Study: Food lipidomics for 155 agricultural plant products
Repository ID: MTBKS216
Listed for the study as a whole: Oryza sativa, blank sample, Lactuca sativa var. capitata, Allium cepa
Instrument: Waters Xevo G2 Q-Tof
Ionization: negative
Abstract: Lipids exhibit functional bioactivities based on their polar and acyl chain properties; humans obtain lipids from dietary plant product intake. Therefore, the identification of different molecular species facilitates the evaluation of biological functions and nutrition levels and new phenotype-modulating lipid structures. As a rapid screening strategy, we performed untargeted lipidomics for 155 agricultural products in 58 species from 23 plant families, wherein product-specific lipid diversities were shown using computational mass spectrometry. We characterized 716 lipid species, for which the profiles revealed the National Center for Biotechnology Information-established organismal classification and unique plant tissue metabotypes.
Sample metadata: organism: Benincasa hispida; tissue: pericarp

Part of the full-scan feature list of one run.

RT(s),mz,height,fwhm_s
424,697.495,2.1e2,3
424,123.058,1.7e2,3
424,1421.951,4.9e2,5
424,1447.977,4.5e2,2
425,696.465,3.5e2,2
425,134.035,2.5e2,3
426,146.967,2.7e2,2
426,142.881,3.4e2,3
426,146.964,4.6e2,1
426,199.806,4.3e2,7
426,672.465,3.0e2,4
426,182.833,2.6e2,1
426,255.821,2.5e2,1
427,1447.964,5.7e2,7
427,756.430,2.9e2,3
427,231.929,1.7e2,1
427,794.627,5.3e2,1
427,123.055,2.7e2,5
427,842.595,2.4e2,3
427,1448.958,5.3e2,3
427,732.448,2.0e2,2
428,106.041,2.8e2,7
428,151.051,2.2e2,3
428,142.885,2.2e2,3
428,694.461,3.7e2,2
428,732.432,3.5e2,2
428,691.443,2.5e2,3
428,795.631,4.5e2,5
428,1445.943,3.6e2,4
428,320.717,3.0e2,3
428,938.539,2.4e2,2
429,197.812,6.1e2,2
429,494.511,6.1e2,2
429,1449.961,3.4e2,4
429,122.035,2.4e2,2
429,680.552,5.1e2,2
429,134.898,2.1e2,2
429,322.717,3.7e2,2
429,694.444,2.2e2,3
430,1422.960,3.3e2,3
430,673.477,2.8e2,1
430,691.436,2.9e2,2
430,159.979,2.6e2,5
430,697.494,2.0e2,2
430,121.040,2.8e2,1
431,794.619,4.6e2,1
431,124.051,2.6e2,3
431,952.513,1.9e2,2
431,299.203,6.0e2,3
431,187.942,2.6e2,2
431,692.447,2.0e2,2
431,106.043,1.9e2,2
431,796.624,1.7e2,2
431,144.882,4.5e2,8
431,1421.956,3.1e2,2
431,691.422,2.7e2,1
431,136.050,2.2e2,3
432,696.479,3.9e2,2
432,680.559,2.4e2,2
432,681.558,2.2e2,3
432,127.049,3.5e2,1
432,734.467,2.9e2,1
432,134.033,2.5e2,3
432,1448.971,3.0e2,2
432,142.887,2.1e2,2
432,144.925,1.8e2,2
432,130.044,1.7e2,2
433,106.041,2.0e2,4
433,146.967,2.4e2,2
433,136.053,2.3e2,2
433,221.846,2.3e2,4
434,199.806,3.1e2,8
434,1422.958,3.3e2,3
434,485.284,1.8e2,2
434,299.206,4.3e2,4
434,670.450,3.2e2,1
434,819.580,2.0e2,2
434,127.056,1.7e2,2
434,195.814,6.4e2,3
435,754.429,3.8e2,2
435,255.822,2.5e2,3
435,697.492,2.4e2,3
435,322.721,3.9e2,4
435,696.464,3.9e2,4
435,1445.950,2.5e2,3
435,1446.929,2.1e2,2
435,1397.923,1.9e2,5
435,1449.956,1.8e2,2
436,197.809,6.4e2,2
436,1424.970,3.4e2,6
436,649.618,3.3e2,2
436,756.449,3.3e2,2
436,819.597,2.9e2,3
436,142.882,1.9e2,3
436,671.474,6.6e2,1
436,144.877,5.3e2,3
436,1447.958,4.5e2,3
437,148.051,3.7e2,2
437,119.029,2.0e2,2
437,732.444,3.1e2,2
437,1449.969,1.9e2,2
438,670.458,3.5e2,4
438,697.481,2.7e2,4
438,756.433,2.6e2,2
438,318.722,1.7e2,2
438,142.886,3.4e2,4
438,694.455,3.8e2,5
438,123.059,2.8e2,4
438,219.846,2.5e2,2
438,160.976,2.4e2,2
438,322.727,2.1e2,3
438,187.940,2.5e2,2
438,120.054,2.4e2,2
438,734.476,2.3e2,1
438,159.977,2.3e2,11
439,1423.957,4.7e2,4
439,101.934,4.1e2,2
439,870.621,3.1e2,3
439,124.048,3.5e2,1
439,146.967,2.3e2,3
439,1397.951,2.0e2,2
439,693.443,6.2e2,3
439,691.435,4.2e2,8
439,756.455,2.2e2,4
440,144.881,3.8e2,3
440,672.468,2.5e2,2
440,1448.958,2.5e2,6
440,1398.958,2.4e2,2
440,112.997,1.9e2,2
440,221.845,2.6e2,2
440,200.861,1.9e2,2
440,199.810,4.9e2,2
440,322.716,3.1e2,3
440,320.721,2.7e2,2
440,485.280,1.7e2,5
441,1449.983,2.1e2,2
441,692.441,2.0e2,2
441,139.012,1.9e2,2
441,670.356,1.8e2,3
441,318.720,1.7e2,3
441,148.051,2.8e2,6
441,696.471,4.2e2,3
442,146.878,3.5e2,2
442,142.883,2.4e2,8
442,673.474,1.9e2,4
442,870.620,2.7e2,2
443,553.524,2.2e2,3
443,125.035,1.8e2,3
443,1445.942,1.7e2,3
443,691.443,3.3e2,8
444,134.033,2.5e2,6
444,937.514,2.0e2,3
444,842.593,3.2e2,3
444,1399.976,2.8e2,2
444,139.010,1.8e2,2
445,941.744,4.6e2,3
445,756.444,3.0e2,7
445,696.475,2.7e2,3
445,670.458,3.3e2,8
445,137.012,2.4e2,2
445,803.547,2.5e2,2
445,101.934,2.5e2,2
445,667.437,2.0e2,3
445,122.035,1.8e2,1
446,130.042,2.3e2,2
446,1449.957,1.8e2,4
446,123.055,5.6e2,2
446,937.529,3.6e2,2
446,942.756,2.9e2,5
446,219.848,3.3e2,5
446,696.462,2.4e2,3
447,107.026,1.7e2,2
447,299.206,4.4e2,2
447,318.723,3.3e2,3
447,1449.976,4.6e2,1
447,485.283,2.0e2,2
447,144.884,4.7e2,1
447,199.806,4.3e2,6
447,870.618,2.0e2,2
448,1446.956,2.4e2,3
448,931.716,1.7e2,2
448,1423.954,3.4e2,2
448,941.742,3.4e2,1
448,106.042,2.2e2,2
449,134.040,2.8e2,4
449,221.842,3.1e2,4
450,106.039,2.2e2,1
450,119.026,1.7e2,3
450,123.057,2.7e2,2
450,734.465,2.3e2,2
450,187.944,2.1e2,3
450,299.201,4.8e2,10
450,1399.944,2.2e2,2
451,243.957,2.0e2,2
451,943.763,1.7e2,2
451,180.861,4.2e2,1
451,107.025,1.8e2,3
452,943.750,4.9e2,2
452,139.051,1.8e2,3
452,123.061,2.3e2,1
452,758.457,2.2e2,2
452,221.845,1.9e2,5
452,101.936,1.8e2,4
452,137.037,1.8e2,3
452,691.430,3.2e2,5
452,945.775,1.7e2,2
452,322.719,3.5e2,2
452,148.046,2.8e2,2
453,672.478,3.4e2,2
453,124.052,2.1e2,2
453,243.896,2.0e2,2
453,199.806,5.4e2,5
453,122.039,3.5e2,2
453,673.465,2.4e2,4
453,148.054,2.2e2,2
453,696.452,2.8e2,2
453,937.535,2.0e2,3
454,485.280,3.2e2,2
454,137.007,2.3e2,3
454,146.964,2.3e2,2
454,133.042,1.9e2,3
454,231.933,1.7e2,2
454,219.849,3.2e2,3
454,199.810,2.8e2,3
454,148.051,2.4e2,1
454,960.743,2.4e2,2
454,695.467,6.3e2,6
454,243.901,2.8e2,2
454,137.030,2.3e2,2
454,756.431,1.9e2,2
454,943.759,5.0e2,2
454,1399.977,2.2e2,2
455,195.811,6.2e2,8
455,322.722,2.6e2,1
455,182.837,1.8e2,3
455,699.487,2.9e2,2
455,106.041,3.0e2,2
455,780.458,2.3e2,3
456,697.479,4.0e2,6
456,189.862,2.2e2,2
456,757.465,1.8e2,3
456,759.472,4.5e2,2
456,144.881,2.8e2,2
456,1127.898,2.0e2,1
456,245.892,1.9e2,2
456,134.037,4.5e2,2
456,670.451,3.5e2,2
456,673.476,3.2e2,3
456,159.978,2.6e2,2
456,754.423,2.6e2,3
456,521.533,5.7e2,2
457,257.821,2.0e2,6
457,146.965,3.2e2,2
457,696.459,2.9e2,2
457,187.943,2.0e2,2
457,107.025,1.9e2,3
458,521.525,5.5e2,4
458,670.461,4.5e2,4
458,672.482,3.3e2,3
458,142.884,3.4e2,2
458,219.850,3.2e2,3
458,697.469,3.2e2,2
458,756.445,2.0e2,1
459,692.435,1.8e2,2
459,1289.963,2.3e2,2
459,955.754,1.9e2,2
460,672.471,4.3e2,2
460,322.721,3.0e2,3
460,1313.985,4.5e2,2
460,734.465,1.8e2,4
460,299.200,4.9e2,2
461,219.846,5.0e2,4
461,121.042,3.8e2,2
461,142.883,2.3e2,2
461,199.806,4.2e2,5
461,691.437,3.7e2,5
461,187.943,2.0e2,2
461,696.462,4.5e2,2
461,221.846,2.2e2,2
462,1288.971,2.9e2,3
462,157.931,2.0e2,3
462,299.206,6.2e2,3
462,144.887,2.3e2,2
462,670.444,2.1e2,2
462,694.450,4.6e2,6
462,758.469,2.6e2,3
462,324.717,2.4e2,4
462,123.059,2.2e2,1
463,732.446,2.3e2,5
463,121.044,2.2e2,2
463,769.433,2.0e2,2
464,299.200,5.0e2,2
464,696.462,2.8e2,2
464,119.944,2.1e2,3
464,802.540,2.3e2,2
464,324.711,1.9e2,2
464,672.471,3.4e2,3
465,670.456,3.3e2,4
465,139.010,2.3e2,2
465,755.431,2.0e2,3
465,107.027,2.2e2,1
465,142.887,1.8e2,2
465,146.967,3.4e2,4
465,322.722,2.6e2,2
465,127.050,2.1e2,2
465,124.053,2.0e2,2
466,159.978,3.4e2,2
466,320.724,2.9e2,2
466,697.489,2.8e2,4
466,255.821,2.1e2,1
466,142.883,3.4e2,2
466,670.446,3.3e2,3
466,123.059,2.2e2,2
466,226.894,1.9e2,2
466,182.837,1.9e2,3
466,951.504,2.3e2,3
467,134.039,2.3e2,2
467,320.714,3.9e2,4
468,219.846,2.9e2,2
468,696.460,3.6e2,2
468,148.055,3.0e2,3
468,107.026,2.9e2,2
468,734.451,2.5e2,3
468,324.713,2.0e2,2
468,694.459,3.4e2,4
468,137.035,1.8e2,2
468,1239.907,1.8e2,1
469,778.417,1.9e2,2
469,123.056,2.1e2,3
469,485.290,2.1e2,2
470,136.053,3.0e2,2
470,106.041,2.7e2,7
470,732.445,2.6e2,2
470,137.008,2.3e2,2
470,970.771,2.1e2,4
470,142.884,3.2e2,3
470,1263.963,4.2e2,2
470,221.839,2.2e2,2
470,160.846,2.1e2,1
471,195.810,5.7e2,2
471,969.773,5.2e2,4
471,199.804,4.4e2,2
471,970.792,3.3e2,2
471,187.940,2.7e2,2
471,694.447,2.5e2,4
471,1290.976,6.2e2,2
471,969.789,3.1e2,3
471,245.950,2.7e2,2
471,1264.950,2.4e2,3
472,669.446,5.4e2,1
472,691.431,3.4e2,8
472,136.048,2.6e2,2
472,144.880,4.6e2,2
472,123.058,2.1e2,3
472,221.839,3.6e2,1
472,1291.993,4.0e2,3
473,146.968,3.8e2,2
473,756.438,2.3e2,1
473,150.068,1.7e2,2
473,219.847,1.9e2,4
473,124.055,1.8e2,3
473,672.473,4.1e2,4
473,142.884,4.1e2,2
474,123.055,2.0e2,2
474,1263.957,2.2e2,2
474,842.591,1.7e2,2
474,199.807,4.0e2,8
474,754.433,1.9e2,2
475,148.054,2.8e2,2
475,130.039,2.2e2,2
475,322.707,2.1e2,2
475,182.839,1.9e2,2
476,691.444,2.4e2,3
476,970.780,2.0e2,2
476,185.910,2.7e2,1
476,696.459,2.5e2,3
476,670.431,1.7e2,4
477,430.630,4.6e2,2
477,672.466,2.1e2,2
477,670.450,3.8e2,7
477,142.883,2.8e2,6
477,672.480,3.1e2,3
477,187.944,2.9e2,2
477,162.896,2.1e2,3
477,221.844,2.2e2,3
478,324.716,2.3e2,3
478,159.980,3.2e2,2
478,697.478,2.7e2,3
478,243.904,3.8e2,3
478,749.625,2.4e2,1
478,219.846,2.1e2,2
479,144.883,5.0e2,2
479,694.463,2.3e2,2
479,673.486,2.4e2,1
479,187.944,6.0e2,1
480,691.433,6.0e2,2
480,758.461,2.1e2,3
480,136.051,1.8e2,1
480,299.202,5.0e2,2
480,185.910,3.7e2,1
